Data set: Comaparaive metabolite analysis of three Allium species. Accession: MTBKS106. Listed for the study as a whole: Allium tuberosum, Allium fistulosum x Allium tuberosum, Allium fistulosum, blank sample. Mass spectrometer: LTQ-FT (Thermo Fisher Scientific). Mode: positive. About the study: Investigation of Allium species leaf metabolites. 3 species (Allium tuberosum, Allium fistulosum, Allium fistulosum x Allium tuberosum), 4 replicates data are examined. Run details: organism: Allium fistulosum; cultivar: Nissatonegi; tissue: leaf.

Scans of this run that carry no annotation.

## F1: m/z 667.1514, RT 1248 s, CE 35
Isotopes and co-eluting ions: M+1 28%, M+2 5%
```
287.150	28%
463.029	100%
```

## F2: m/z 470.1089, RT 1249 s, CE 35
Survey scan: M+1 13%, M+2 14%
```
217.079	4%
219.176	8%
251.138	11%
340.881	15%
348.186	23%
380.062	100%
452.010	12%
```

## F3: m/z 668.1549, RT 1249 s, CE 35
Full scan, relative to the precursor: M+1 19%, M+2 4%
```
287.093	29%
288.183	11%
463.076	100%
464.060	56%
491.050	5%
```

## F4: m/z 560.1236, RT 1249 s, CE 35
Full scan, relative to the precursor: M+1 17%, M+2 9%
```
219.156	8%
348.088	100%
380.113	10%
462.822	12%
471.778	7%
472.475	16%
498.873	5%
547.324	3%
```

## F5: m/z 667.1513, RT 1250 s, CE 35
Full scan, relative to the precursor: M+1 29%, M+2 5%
```
287.097	27%
463.037	100%
```

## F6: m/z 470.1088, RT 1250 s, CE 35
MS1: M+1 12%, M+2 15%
```
217.128	4%
219.168	9%
251.104	13%
340.382	3%
341.024	12%
348.141	24%
380.053	100%
452.048	14%
```

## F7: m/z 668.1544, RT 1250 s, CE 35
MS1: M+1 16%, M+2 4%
```
287.070	26%
288.166	8%
463.036	100%
464.041	38%
491.032	6%
```

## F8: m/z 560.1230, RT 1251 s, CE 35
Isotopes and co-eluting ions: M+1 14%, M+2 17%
```
219.064	7%
348.107	100%
380.150	9%
462.528	12%
463.189	16%
466.199	4%
472.165	43%
498.953	6%
503.998	5%
544.109	3%
547.430	11%
```

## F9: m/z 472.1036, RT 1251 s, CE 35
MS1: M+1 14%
```
217.054	4%
219.072	11%
221.207	4%
251.021	6%
253.045	12%
342.031	5%
342.990	17%
348.167	22%
349.265	5%
350.204	17%
380.051	46%
381.186	21%
382.069	100%
453.975	18%
```

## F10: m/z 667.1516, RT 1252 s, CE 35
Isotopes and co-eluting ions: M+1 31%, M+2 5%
```
287.113	29%
463.057	100%
```

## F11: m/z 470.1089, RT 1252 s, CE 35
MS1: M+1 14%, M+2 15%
```
217.167	4%
219.185	9%
251.003	12%
340.883	15%
348.225	26%
380.089	100%
452.095	17%
```

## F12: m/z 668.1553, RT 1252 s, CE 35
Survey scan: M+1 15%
```
287.115	29%
288.150	17%
463.106	95%
464.080	100%
491.006	4%
```

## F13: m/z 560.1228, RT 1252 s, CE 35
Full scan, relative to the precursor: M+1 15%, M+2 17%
```
179.151	4%
219.196	6%
348.062	100%
380.017	10%
462.438	6%
463.091	27%
466.138	5%
471.755	17%
472.462	37%
498.345	3%
498.976	9%
503.743	6%
513.831	3%
547.598	7%
553.381	3%
```

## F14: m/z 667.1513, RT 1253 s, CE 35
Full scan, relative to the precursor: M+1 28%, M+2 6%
```
287.065	27%
463.045	100%
491.092	3%
```

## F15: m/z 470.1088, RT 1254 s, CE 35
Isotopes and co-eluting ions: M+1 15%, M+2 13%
```
217.101	4%
219.050	8%
251.090	12%
340.937	16%
348.146	26%
380.108	100%
452.027	19%
```

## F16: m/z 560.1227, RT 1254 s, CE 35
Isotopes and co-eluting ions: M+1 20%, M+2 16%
```
219.165	6%
348.083	100%
380.011	11%
456.999	4%
462.839	30%
466.198	8%
472.089	44%
472.722	8%
498.839	13%
503.856	7%
510.086	4%
541.930	4%
547.422	10%
```

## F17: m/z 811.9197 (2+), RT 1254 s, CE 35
```
308.149	3%
666.379	18%
680.278	51%
681.064	20%
722.850	15%
723.539	5%
728.640	5%
736.794	100%
737.530	48%
788.550	28%
789.623	3%
793.345	5%
794.050	10%
802.178	11%
995.533	5%
1065.418	5%
1066.498	8%
1164.663	10%
1165.611	19%
1166.601	7%
1221.741	4%
1222.644	9%
1223.690	4%
```

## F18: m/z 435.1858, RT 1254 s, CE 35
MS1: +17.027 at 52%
```
195.235	14%
255.149	24%
265.159	21%
273.173	12%
282.131	24%
287.231	12%
305.365	13%
305.996	70%
355.068	27%
358.009	12%
360.151	21%
361.165	14%
366.776	14%
377.025	14%
378.048	14%
380.036	17%
389.053	52%
391.291	22%
393.844	22%
397.427	12%
398.979	18%
402.396	18%
403.906	20%
409.332	16%
417.067	100%
417.984	28%
419.038	21%
423.999	21%
```

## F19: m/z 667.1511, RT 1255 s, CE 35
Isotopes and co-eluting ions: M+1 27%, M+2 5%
```
287.118	26%
463.077	100%
```

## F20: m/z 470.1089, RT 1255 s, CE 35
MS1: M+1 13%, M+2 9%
```
217.154	4%
219.068	9%
251.018	13%
340.923	16%
348.118	28%
380.077	100%
452.029	23%
```

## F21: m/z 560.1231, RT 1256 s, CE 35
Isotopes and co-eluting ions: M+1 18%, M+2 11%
```
179.109	4%
219.120	9%
348.133	100%
380.036	10%
462.790	19%
463.503	4%
466.314	4%
469.987	4%
471.751	9%
472.381	27%
498.815	10%
504.089	4%
509.773	3%
547.506	9%
```

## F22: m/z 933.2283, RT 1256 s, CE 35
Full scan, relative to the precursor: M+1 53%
```
287.192	24%
339.061	12%
384.177	12%
449.437	9%
463.219	80%
506.243	7%
537.217	11%
548.463	9%
555.891	6%
594.737	20%
693.196	6%
715.768	28%
756.320	11%
757.212	29%
767.086	7%
770.710	100%
791.028	6%
801.136	24%
821.548	17%
830.211	12%
830.997	35%
851.204	38%
861.095	10%
872.199	7%
891.480	33%
899.170	30%
902.287	20%
918.207	9%
```

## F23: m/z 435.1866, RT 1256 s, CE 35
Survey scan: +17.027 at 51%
```
228.043	11%
233.198	8%
261.249	30%
268.155	9%
273.200	8%
282.334	13%
284.138	14%
286.967	21%
305.955	43%
316.033	9%
322.780	11%
345.215	19%
360.176	29%
380.150	9%
388.957	36%
398.861	17%
401.161	11%
402.468	16%
403.381	19%
407.333	13%
411.687	11%
412.892	10%
415.305	12%
416.332	28%
417.182	100%
419.003	35%
420.804	36%
425.859	28%
```

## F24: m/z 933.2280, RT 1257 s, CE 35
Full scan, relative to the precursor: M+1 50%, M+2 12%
```
287.130	22%
309.099	5%
341.120	4%
463.028	100%
629.452	3%
732.994	3%
737.108	3%
757.092	4%
770.421	11%
771.042	22%
844.563	6%
852.325	7%
879.608	16%
900.442	5%
914.285	4%
```

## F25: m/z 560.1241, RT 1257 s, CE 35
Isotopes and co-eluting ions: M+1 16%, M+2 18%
```
219.145	6%
348.085	100%
380.059	8%
462.977	14%
472.272	19%
498.955	6%
547.539	4%
```

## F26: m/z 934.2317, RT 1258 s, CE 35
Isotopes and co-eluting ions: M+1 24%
```
287.256	38%
310.903	9%
324.052	38%
329.218	31%
379.348	15%
396.240	8%
463.087	100%
463.977	25%
566.906	8%
567.551	21%
671.043	26%
703.533	9%
707.659	13%
774.043	15%
832.197	55%
837.126	30%
860.048	44%
880.445	11%
882.384	17%
887.664	33%
891.810	12%
918.941	15%
```

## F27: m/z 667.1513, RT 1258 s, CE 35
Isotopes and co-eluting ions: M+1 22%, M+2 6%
```
287.116	28%
463.077	100%
```

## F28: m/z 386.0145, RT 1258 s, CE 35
```
338.028	12%
338.984	16%
350.096	74%
352.152	5%
352.974	75%
354.942	46%
367.757	59%
370.049	13%
370.976	100%
372.438	5%
```

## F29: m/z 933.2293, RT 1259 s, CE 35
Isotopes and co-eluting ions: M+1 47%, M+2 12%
```
287.211	53%
310.992	8%
329.254	13%
341.026	7%
353.196	11%
437.234	8%
457.260	9%
462.132	9%
463.091	100%
490.945	10%
507.158	4%
571.226	13%
577.372	4%
594.953	8%
597.349	4%
754.655	5%
770.778	73%
804.214	14%
839.906	10%
844.157	16%
851.976	10%
872.441	16%
901.001	4%
902.338	5%
903.632	7%
913.856	13%
923.889	27%
```

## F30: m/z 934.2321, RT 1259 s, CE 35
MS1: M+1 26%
```
463.299	75%
592.498	35%
610.383	54%
662.069	18%
693.859	29%
717.486	24%
726.842	27%
736.553	19%
768.975	10%
770.753	35%
772.301	23%
821.441	14%
837.840	48%
849.598	17%
860.830	22%
873.375	11%
879.751	49%
880.919	15%
886.930	22%
896.782	57%
897.767	51%
901.586	14%
902.932	32%
904.506	20%
912.317	100%
915.421	78%
916.704	80%
918.417	38%
```

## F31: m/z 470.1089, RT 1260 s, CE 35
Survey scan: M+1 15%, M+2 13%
```
217.091	5%
219.166	15%
251.014	18%
340.937	23%
348.104	38%
380.061	100%
452.021	5%
```

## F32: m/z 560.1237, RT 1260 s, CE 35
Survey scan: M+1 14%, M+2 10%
```
219.161	6%
348.126	100%
380.157	9%
462.371	4%
463.002	10%
472.217	22%
498.923	4%
504.018	3%
547.704	5%
```

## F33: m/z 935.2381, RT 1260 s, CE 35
```
309.055	18%
340.075	8%
430.418	13%
464.122	14%
477.213	43%
592.482	60%
605.010	10%
647.426	26%
691.412	8%
718.114	19%
739.504	12%
786.938	7%
824.832	31%
836.707	77%
853.826	51%
881.501	89%
883.419	67%
886.906	24%
891.010	100%
891.794	63%
916.890	100%
```

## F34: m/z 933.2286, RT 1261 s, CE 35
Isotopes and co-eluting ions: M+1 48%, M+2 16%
```
286.928	36%
309.202	23%
314.066	11%
329.086	14%
395.060	33%
399.268	6%
463.140	100%
486.939	10%
524.106	9%
525.435	15%
533.325	4%
571.535	27%
577.104	12%
595.193	7%
608.878	9%
617.803	11%
664.075	10%
701.314	9%
715.663	6%
763.560	12%
770.787	65%
771.945	20%
789.560	21%
802.590	7%
813.222	4%
879.147	14%
896.435	11%
915.244	37%
```

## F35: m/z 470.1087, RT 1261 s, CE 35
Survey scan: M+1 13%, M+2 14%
```
217.065	4%
219.110	17%
251.077	22%
340.963	25%
348.099	41%
380.043	100%
```

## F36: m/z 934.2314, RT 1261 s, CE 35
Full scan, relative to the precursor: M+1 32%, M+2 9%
```
287.176	38%
312.111	7%
428.144	5%
463.057	100%
464.017	4%
472.063	3%
523.494	5%
528.070	3%
541.489	6%
600.356	8%
621.506	10%
660.239	3%
680.649	4%
682.261	4%
693.866	20%
710.683	5%
758.201	12%
770.920	36%
771.863	12%
803.130	5%
809.967	4%
811.701	11%
837.338	23%
838.487	14%
880.139	4%
906.972	7%
909.056	7%
915.416	6%
```

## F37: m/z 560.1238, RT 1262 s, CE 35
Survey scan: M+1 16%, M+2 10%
```
219.165	7%
348.155	100%
380.015	11%
462.871	15%
472.159	26%
498.826	7%
504.109	3%
547.485	5%
```

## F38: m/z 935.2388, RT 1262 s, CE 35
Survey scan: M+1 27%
```
287.211	13%
409.999	54%
463.223	64%
464.090	54%
464.960	82%
524.200	21%
566.262	29%
620.455	24%
659.049	16%
718.903	26%
730.627	44%
751.893	62%
755.309	15%
772.245	58%
784.127	36%
823.357	23%
840.841	100%
856.553	12%
891.156	19%
891.979	59%
898.092	22%
```

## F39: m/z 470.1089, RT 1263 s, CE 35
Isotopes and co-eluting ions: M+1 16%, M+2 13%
```
217.076	4%
219.093	14%
251.102	18%
340.957	23%
348.116	43%
380.078	100%
```

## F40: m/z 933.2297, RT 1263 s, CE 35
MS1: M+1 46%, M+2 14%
```
287.011	45%
450.960	5%
463.214	100%
471.853	9%
541.155	9%
582.257	6%
600.457	22%
620.248	7%
625.240	18%
673.384	8%
742.363	6%
770.845	29%
822.454	6%
830.818	19%
904.894	8%
915.261	4%
```

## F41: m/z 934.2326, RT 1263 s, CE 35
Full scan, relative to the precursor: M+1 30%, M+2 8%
```
287.187	47%
308.784	5%
463.117	100%
464.224	29%
595.568	8%
600.215	7%
617.634	5%
625.207	9%
629.764	7%
638.881	4%
694.255	7%
719.444	5%
728.269	10%
730.539	5%
770.567	18%
771.773	25%
781.974	11%
802.566	5%
805.437	4%
837.704	20%
843.405	8%
844.274	5%
845.899	10%
851.891	6%
897.427	13%
904.967	26%
911.637	9%
915.098	8%
```

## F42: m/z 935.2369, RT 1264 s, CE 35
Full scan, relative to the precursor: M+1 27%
```
331.334	29%
399.231	15%
443.301	22%
446.103	32%
463.906	34%
465.117	22%
465.738	42%
561.645	21%
611.549	11%
741.055	17%
757.706	4%
767.096	9%
772.710	100%
808.834	13%
816.019	40%
854.228	16%
881.633	42%
916.307	26%
917.134	37%
```

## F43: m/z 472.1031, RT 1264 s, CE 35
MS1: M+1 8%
```
179.122	3%
217.174	6%
219.146	28%
220.194	4%
221.146	8%
251.129	13%
252.090	6%
253.120	19%
340.880	6%
342.003	8%
342.922	33%
348.098	75%
349.177	16%
350.214	32%
380.047	62%
381.069	33%
382.045	100%
397.035	3%
453.992	3%
```

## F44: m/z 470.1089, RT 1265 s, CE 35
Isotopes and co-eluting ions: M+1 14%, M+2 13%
```
217.120	6%
219.146	17%
251.113	20%
340.890	21%
348.116	67%
380.090	100%
```

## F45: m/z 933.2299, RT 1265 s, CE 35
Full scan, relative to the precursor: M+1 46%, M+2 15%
```
287.102	24%
309.090	5%
463.297	100%
534.290	4%
558.306	4%
685.394	4%
715.176	3%
754.655	6%
755.406	6%
770.565	27%
771.336	26%
783.107	5%
785.265	4%
786.009	11%
839.568	11%
850.062	15%
906.071	23%
910.673	4%
914.047	8%
915.042	10%
```

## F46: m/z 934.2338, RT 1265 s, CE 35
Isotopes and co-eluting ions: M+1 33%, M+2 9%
```
287.123	16%
309.243	3%
463.049	100%
463.926	9%
636.710	3%
676.312	3%
685.583	4%
693.721	8%
766.296	4%
770.716	30%
771.904	8%
779.959	5%
809.072	3%
830.847	3%
834.033	4%
837.310	5%
844.149	6%
847.548	7%
869.215	3%
885.770	3%
913.088	9%
```

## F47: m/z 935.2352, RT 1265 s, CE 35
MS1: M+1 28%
```
287.065	10%
290.194	52%
311.210	19%
465.148	25%
470.907	35%
591.288	22%
602.491	35%
649.391	20%
707.306	35%
716.281	11%
794.850	17%
796.797	26%
815.173	51%
818.080	33%
843.827	29%
891.734	100%
893.771	71%
904.855	34%
907.956	42%
908.630	23%
917.382	35%
```

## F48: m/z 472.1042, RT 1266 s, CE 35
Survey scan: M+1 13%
```
217.036	5%
219.038	28%
221.144	7%
250.989	10%
251.991	3%
253.106	13%
342.115	7%
342.986	29%
348.128	100%
349.228	15%
350.193	46%
380.080	53%
381.155	24%
382.075	70%
397.169	3%
```

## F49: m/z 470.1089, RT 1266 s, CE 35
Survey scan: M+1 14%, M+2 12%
```
219.084	13%
251.002	13%
340.929	13%
348.123	100%
380.053	66%
```

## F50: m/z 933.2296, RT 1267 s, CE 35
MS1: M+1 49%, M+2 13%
```
287.178	74%
463.106	100%
599.690	7%
609.236	4%
749.631	8%
770.940	28%
785.670	8%
794.682	10%
801.328	4%
842.937	5%
889.932	47%
891.459	14%
914.938	21%
915.893	6%
918.334	8%
```

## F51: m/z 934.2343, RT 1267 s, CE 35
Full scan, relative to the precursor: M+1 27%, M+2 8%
```
287.282	17%
288.112	9%
306.876	34%
379.859	30%
446.058	27%
463.349	28%
563.339	48%
565.283	37%
572.467	50%
593.449	25%
664.301	59%
717.769	38%
721.760	25%
732.272	19%
768.329	21%
786.998	36%
806.690	22%
816.663	30%
823.013	100%
826.274	14%
837.952	62%
852.721	77%
877.961	36%
903.412	16%
916.223	48%
```
